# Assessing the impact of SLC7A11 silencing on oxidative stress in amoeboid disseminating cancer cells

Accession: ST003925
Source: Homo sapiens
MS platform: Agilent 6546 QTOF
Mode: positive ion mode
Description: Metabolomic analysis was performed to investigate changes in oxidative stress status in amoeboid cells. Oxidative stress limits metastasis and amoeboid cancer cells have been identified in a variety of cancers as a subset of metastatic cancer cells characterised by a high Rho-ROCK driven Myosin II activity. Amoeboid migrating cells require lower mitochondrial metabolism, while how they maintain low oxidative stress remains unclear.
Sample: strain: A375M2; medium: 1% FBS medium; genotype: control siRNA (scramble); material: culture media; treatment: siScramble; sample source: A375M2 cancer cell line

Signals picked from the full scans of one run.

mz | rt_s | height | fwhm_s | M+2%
139.085 | 435 | 1.6e4 | 14 | -
157.075 | 435 | 1.6e4 | 12 | -
153.064 | 435 | 1.1e4 | 21 | -
498.120 | 435 | 6.5e3 | 5 | -
647.192 | 435 | 6.1e3 | 6 | -
132.043 | 436 | 3.0e4 | 7 | -
158.057 | 436 | 2.5e4 | 11 | -
175.085 | 436 | 2.1e4 | 6 | -
529.123 | 436 | 1.8e4 | 10 | -
166.071 | 436 | 1.4e4 | 5 | -
485.098 | 436 | 1.1e4 | 11 | -
125.070 | 436 | 1.0e4 | 17 | -
285.035 | 436 | 7.4e3 | 9 | -
536.069 | 436 | 7.1e3 | 7 | -
775.340 | 436 | 6.9e3 | 6 | -
309.154 | 436 | 6.8e3 | 8 | -
142.085 | 437 | 2.5e4 | 13 | -
277.137 | 437 | 2.3e4 | 6 | -
637.149 | 437 | 2.1e4 | 6 | -
153.101 | 437 | 2.1e4 | 13 | -
231.132 | 437 | 1.9e4 | 6 | -
531.086 | 437 | 1.7e4 | 5 | -
169.132 | 437 | 1.7e4 | 13 | -
103.020 | 437 | 1.5e4 | 17 | -
122.026 | 437 | 1.5e4 | 6 | -
493.138 | 437 | 1.4e4 | 6 | -
705.086 | 437 | 9.2e3 | 11 | -
295.101 | 437 | 8.3e3 | 4 | -
144.064 | 437 | 8.1e3 | 7 | -
433.165 | 437 | 7.2e3 | 12 | -
197.137 | 437 | 6.6e3 | 4 | -
190.070 | 437 | 6.5e3 | 11 | -
124.075 | 437 | 6.1e3 | 11 | -
653.114 | 437 | 6.1e3 | 6 | -
167.080 | 438 | 4.0e4 | 14 | -
273.106 | 438 | 3.6e4 | 6 | -
156.064 | 438 | 3.0e4 | 7 | -
213.122 | 438 | 2.8e4 | 12 | -
210.094 | 438 | 2.4e4 | 7 | -
168.062 | 438 | 1.5e4 | 6 | -
